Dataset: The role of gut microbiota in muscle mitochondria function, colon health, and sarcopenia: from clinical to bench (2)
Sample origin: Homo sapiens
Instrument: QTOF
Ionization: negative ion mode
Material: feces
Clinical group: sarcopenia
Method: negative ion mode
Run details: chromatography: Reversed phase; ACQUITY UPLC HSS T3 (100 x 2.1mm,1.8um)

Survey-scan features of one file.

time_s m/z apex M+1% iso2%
269 525.188 1.8e3 27 33
270 329.102 2.1e3 19 -
270 121.029 3.0e3 - -
271 241.144 4.4e3 13 -
273 259.816 1.6e3 - -
273 289.071 1.3e4 14 -
274 257.819 5.1e3 - -
275 219.846 6.6e3 - -
275 159.102 5.4e3 11 -
276 221.844 3.8e3 - -
277 91.056 1.6e4 7 -
277 352.176 2.2e3 20 -
277 317.150 7.0e3 15 -
279 209.949 1.7e3 20 -
280 255.822 4.6e3 - -
280 267.160 5.9e3 18 -
280 257.129 1.9e3 19 -
281 617.259 1.8e3 32 -
281 185.118 2.1e3 - -
281 571.254 2.0e3 39 18
284 674.277 1.7e3 37 -
284 623.306 1.6e3 - -
284 589.303 1.7e5 28 4
284 652.297 1.9e4 27 5
284 687.269 5.3e3 34 11
284 625.278 4.2e3 31 33
284 199.097 3.8e3 16 -
284 243.124 1.9e3 - -
284 380.145 1.8e3 - -
285 317.150 5.1e3 19 -
285 545.312 1.8e3 43 -
286 339.108 4.0e3 19 -
291 407.280 3.0e4 19 3
291 443.256 5.7e3 23 28
291 470.275 3.9e3 25 -
293 549.234 1.7e5 21 3
293 612.228 6.6e3 29 6
293 647.200 2.7e3 24 -
293 571.214 2.4e3 31 -
293 585.209 2.2e3 30 42
293 445.222 2.0e3 29 -
294 514.283 1.6e3 34 -
295 297.134 7.9e3 12 -
297 234.113 2.0e3 - -
298 536.321 1.7e3 35 -
299 531.224 1.9e5 23 3
299 594.218 2.0e4 24 5
299 692.063 3.1e3 27 94
299 1063.450 1.9e3 55 -
299 567.198 4.9e3 23 26
299 269.175 4.4e3 17 -
299 413.199 1.7e3 23 -
299 629.190 1.6e3 33 -
301 289.071 3.3e3 17 -
302 407.279 1.1e4 22 -
302 443.256 2.4e3 24 30
304 350.051 9.1e3 15 -
304 411.920 3.1e3 22 59
305 287.056 2.1e4 11 -
305 285.040 7.7e3 13 -
305 447.896 3.4e3 20 95
305 151.004 1.9e3 - -
305 323.032 1.8e3 - -
308 487.236 3.6e3 27 -
309 305.081 3.4e4 7 3
310 209.949 2.7e3 17 19
311 219.846 6.9e3 - -
311 115.077 4.6e3 - -
313 789.376 2.5e3 40 -
313 171.103 2.3e3 - -
313 762.357 2.3e3 31 32
313 726.380 1.9e3 44 -
313 441.240 2.5e3 25 -
314 405.264 1.7e4 19 -
315 629.259 2.2e3 36 -
315 583.254 1.6e3 32 -
316 443.257 5.2e4 18 22
316 815.566 2.9e4 40 8
316 470.275 1.4e4 22 3
316 61.989 9.0e3 - -
316 532.144 3.0e3 28 66
316 492.257 2.4e3 27 -
317 407.280 1.6e5 18 2
317 568.120 4.8e3 27 95
317 465.238 2.0e3 29 30
317 199.805 4.9e3 - -
318 188.071 2.7e3 16 -
319 127.077 2.6e5 5 -
319 209.080 3.4e3 - -
319 285.065 2.4e3 - -
319 288.039 1.8e3 - -
320 471.201 2.6e3 28 -
321 149.061 1.4e4 8 -
321 173.118 7.3e3 - -
325 221.843 4.0e3 - -
327 257.819 5.7e3 - -
327 225.926 1.7e3 - -
330 465.285 1.1e4 22 4
330 441.240 1.1e4 18 26
330 811.534 3.8e3 46 -
330 405.264 4.9e4 16 -
331 272.129 1.4e4 14 -
331 61.989 5.5e3 - -
331 317.114 1.7e3 - -
331 335.124 1.6e3 - -
332 174.997 2.2e3 - -
335 255.822 5.5e3 - -
335 259.816 1.8e3 - -
335 209.949 3.9e3 - -
336 273.077 3.2e3 18 -
337 353.233 2.8e3 17 -
339 170.997 3.3e3 - -
339 413.199 1.6e3 26 -
340 271.061 2.8e4 11 -
340 431.901 2.6e3 17 94
340 219.978 2.3e3 - -
340 403.249 1.9e3 33 -
341 146.966 1.6e3 - -
342 487.236 2.7e3 24 -
344 195.811 8.6e3 - -
345 204.100 9.0e3 11 -
345 527.229 1.9e3 28 -
345 815.568 3.1e5 47 9
345 407.281 2.5e5 19 2
345 443.257 1.5e5 19 25
345 470.276 1.3e5 18 2
345 61.989 2.0e4 - -
345 492.257 5.7e3 25 5
345 568.120 5.4e3 23 93
345 837.547 4.8e3 47 11
345 532.144 3.4e3 28 58
345 505.247 2.7e3 26 -
346 465.238 3.0e3 25 34
346 227.129 4.5e3 13 -
347 197.808 1.0e4 - -
347 813.550 6.0e3 41 -
347 468.259 4.8e3 21 -
348 242.176 4.1e3 15 -
349 465.285 3.2e3 26 -
351 536.321 1.7e3 29 -
352 301.072 1.4e5 11 1
352 461.912 6.0e3 14 91
352 364.066 3.1e3 17 -
352 465.907 1.6e3 - -
352 61.989 1.0e4 - -
353 405.264 3.3e4 17 -
353 441.240 7.3e3 22 -
353 346.056 1.8e3 - -
353 329.233 3.1e3 18 -
354 823.409 2.0e3 38 -
354 520.326 1.8e3 32 -
356 403.248 4.4e3 19 -
358 219.845 5.7e3 - -
359 487.236 5.2e3 22 -
359 301.202 8.3e3 14 -
363 229.145 8.1e4 7 1
363 211.133 2.6e3 16 -
363 251.126 2.5e3 - -
363 354.009 2.2e3 - -
364 550.191 2.1e3 26 -
366 187.134 6.7e3 13 -
367 185.118 2.2e3 - -
368 287.223 7.6e3 15 -
370 161.036 8.8e3 7 -
371 407.280 4.5e4 18 2
371 443.256 1.2e4 20 26
371 470.275 3.8e3 - -
371 815.565 2.7e3 47 14
371 568.120 1.7e3 25 83
372 471.242 1.5e5 17 3
372 493.223 1.7e3 29 -
375 279.159 1.9e3 18 -
379 405.264 1.3e5 16 2
379 441.241 3.8e4 16 24
379 811.535 3.0e4 38 7
379 468.259 8.4e3 22 -
379 469.225 7.0e3 26 -
379 61.989 6.4e3 - -
379 490.241 2.2e3 30 -
379 463.222 1.8e3 34 -
380 566.104 2.3e3 21 78
382 465.285 1.3e4 20 4
384 487.235 1.6e3 26 -
385 367.158 1.3e4 18 5
385 403.248 2.3e3 24 -
385 493.223 3.0e3 - -
386 471.242 1.9e5 19 4
387 507.178 3.9e3 25 34
387 534.197 1.4e4 20 4
388 531.221 2.9e3 34 -
392 143.108 1.9e3 - -
396 407.279 1.8e3 28 -
397 467.300 2.2e3 29 -
397 397.205 3.4e3 23 -
399 531.222 8.4e3 31 -
399 594.217 2.2e3 28 -
400 532.181 2.4e4 19 3
400 529.207 1.6e4 24 -
400 505.162 9.0e3 24 26
401 469.225 1.0e4 20 -
401 61.989 8.0e3 - -
401 469.186 7.0e3 25 -
401 239.059 5.7e3 22 12
402 223.028 4.6e3 18 12
402 564.207 3.6e3 29 -
404 201.149 7.2e3 11 -
405 375.184 2.5e3 26 -
406 199.133 2.2e3 - -
409 225.926 2.1e3 - -
409 209.949 7.7e3 15 -
409 217.003 3.6e3 9 -
410 243.899 3.9e3 - -
411 469.225 1.2e4 22 -
413 405.263 4.5e3 25 -
413 568.119 2.1e3 30 104
414 815.567 1.5e5 43 8
414 407.280 1.2e5 17 2
414 443.257 9.1e4 17 23
414 470.275 6.0e4 20 3
414 61.989 1.2e4 - -
414 813.550 1.1e4 43 -
414 468.259 5.4e3 29 -
414 837.547 3.6e3 47 13
414 441.240 2.8e3 23 -
414 391.285 2.0e4 19 4
414 799.571 1.1e4 44 11
414 492.256 3.9e3 25 -
415 427.261 2.2e3 27 32
417 647.377 2.0e3 31 -
418 209.949 5.3e3 - -
420 285.077 1.2e5 10 1
420 445.917 2.1e3 23 103
421 471.242 9.7e4 17 3
421 493.223 1.6e3 30 -
423 257.175 6.5e3 14 -
423 453.191 6.3e3 22 -
423 513.212 3.4e3 36 -
423 549.188 4.8e3 27 33
425 783.577 1.0e5 43 7
425 61.989 8.1e3 - -
425 476.262 4.1e3 29 -
425 454.279 2.6e3 26 -
425 449.242 2.1e3 26 -
425 805.557 1.6e3 44 -
425 391.285 7.8e4 17 2
425 427.262 4.4e4 17 23
425 451.306 4.2e4 19 3
425 552.125 2.7e3 24 99
430 591.318 4.9e4 23 3
430 654.313 2.7e4 27 5
430 589.302 1.6e4 29 -
430 627.294 9.8e3 27 30
430 652.297 3.8e3 41 -
431 293.175 1.8e3 - -
431 613.298 1.7e3 39 -
434 157.123 1.9e3 - -
435 389.269 4.6e4 17 -
435 779.544 2.4e3 50 16
435 425.245 2.1e3 28 32
439 215.165 7.2e3 11 -
440 197.906 1.6e3 - -
440 209.949 8.0e3 - -
440 79.958 2.5e3 - -
441 554.346 1.7e3 33 -
443 337.238 2.1e3 20 -
443 213.149 1.9e3 - -
444 389.269 1.6e4 18 -
444 425.245 2.9e3 24 34
446 219.977 2.9e3 - -
446 225.926 1.7e3 - -
447 370.186 2.7e3 22 -
447 307.191 1.6e3 - -
448 391.285 2.1e4 19 -
449 427.260 4.9e3 - -
449 451.304 3.9e3 24 -
450 781.558 5.8e3 38 26
450 389.269 4.9e4 18 -
450 449.290 1.6e4 20 -
450 779.544 1.4e4 43 -
450 425.246 9.3e3 22 -
450 474.246 1.6e3 - -
452 471.241 9.3e3 22 6
453 391.285 3.5e4 16 2
453 427.261 8.7e3 18 25
454 437.240 1.4e4 17 3
454 61.989 1.1e4 - -
454 410.220 4.0e3 23 33
455 374.244 5.9e3 21 -
455 434.265 2.7e3 25 -
456 515.335 1.6e3 39 -
458 424.246 1.4e4 35 8
459 779.544 3.4e3 46 -
459 389.269 4.2e4 17 -
459 449.290 2.6e3 28 -
461 471.241 6.4e3 - -
461 157.123 3.7e3 - -
464 473.217 3.5e3 25 -
465 436.335 2.5e3 - -
467 387.253 8.9e3 20 -
470 197.906 1.7e3 - -
472 171.139 2.7e3 - -
474 209.949 8.3e3 - -
474 229.181 4.9e3 - -
479 453.231 5.4e4 19 4
479 438.262 3.2e4 16 3
481 450.261 2.4e3 22 -
483 243.899 7.5e3 - -
483 245.895 2.6e3 - -
487 783.576 2.5e4 41 8
487 451.305 1.9e4 22 4
487 427.261 1.6e4 18 26
487 476.262 1.9e3 27 -
487 391.285 3.5e4 17 2
489 438.262 7.4e4 14 2
489 538.186 2.8e3 27 -
489 877.530 2.6e3 39 -
489 241.216 1.8e3 - -
493 245.895 2.7e3 - -
494 243.899 8.2e3 - -
494 209.949 7.3e3 15 14
494 197.906 1.6e3 - -
497 391.285 9.1e4 16 2
498 427.261 5.1e4 17 22
498 783.577 4.9e4 41 7
498 454.280 8.1e3 24 3
498 61.989 7.5e3 - -
498 476.266 3.3e3 26 -
498 491.209 2.8e3 32 -
499 781.559 1.8e3 49 -
500 425.245 3.1e3 22 -
500 134.894 2.6e4 7 28
500 389.269 6.5e3 21 -
500 452.264 2.2e3 25 -
501 472.312 3.5e3 44 31
501 436.337 1.6e5 40 6
501 499.332 8.1e4 35 6
501 536.261 2.5e4 45 12
501 873.679 2.3e4 - -
501 874.683 2.1e4 34 9
501 550.328 3.4e3 43 14
501 521.313 2.5e3 47 -
504 485.326 3.6e3 31 -
508 185.154 2.2e3 14 -
509 243.196 2.8e3 19 -
509 452.277 1.9e3 22 -
513 335.222 2.2e3 22 -
514 398.217 3.6e3 23 -
515 243.899 7.5e3 - -
516 245.895 2.5e3 - -
518 209.949 5.5e3 - -
521 552.202 4.0e3 35 11
521 537.254 1.8e3 22 -
521 452.278 7.4e4 14 2
521 905.561 4.6e3 37 9
521 118.919 3.5e3 - -
521 255.232 1.8e3 20 -
526 554.345 1.4e4 23 4
526 557.319 8.4e3 21 5
526 530.300 4.0e3 20 29
526 612.259 2.8e3 35 13
526 480.308 2.5e3 26 -
527 271.227 4.8e3 18 -
529 239.067 1.6e3 - -
532 209.948 3.4e3 21 -
533 199.170 1.7e3 - -
535 455.246 3.5e3 - -
539 478.292 3.7e3 20 -
542 436.282 3.1e3 22 -
552 117.929 5.6e3 - -
554 116.929 5.5e4 - -
555 297.242 1.8e3 25 -
557 375.290 4.1e3 26 -
558 99.926 1.0e4 - -
567 351.253 2.4e3 22 -
570 114.934 2.1e3 - -
576 205.159 2.1e3 - -
578 249.186 1.9e4 13 -
585 375.289 7.5e3 25 -
585 435.310 2.4e3 26 -
591 299.259 6.3e4 13 1
591 335.235 5.4e3 19 34
591 384.235 1.6e3 - -
596 373.273 1.6e3 30 -
606 297.243 2.8e3 21 -
624 389.246 2.5e3 25 38
624 413.289 2.3e3 25 -
630 277.216 5.6e3 15 -
636 283.263 1.9e3 - -
663 134.895 9.7e4 7 24
663 158.939 1.7e4 11 3
663 115.921 8.7e3 - -
663 161.914 6.2e3 - -
663 132.900 2.6e3 - -
663 114.949 1.7e3 - -
663 279.232 2.0e3 19 -
666 234.819 1.7e3 - -
673 982.987 1.8e3 - -
685 465.303 1.7e3 - -
687 384.934 2.4e3 - -
690 498.914 2.8e3 - -
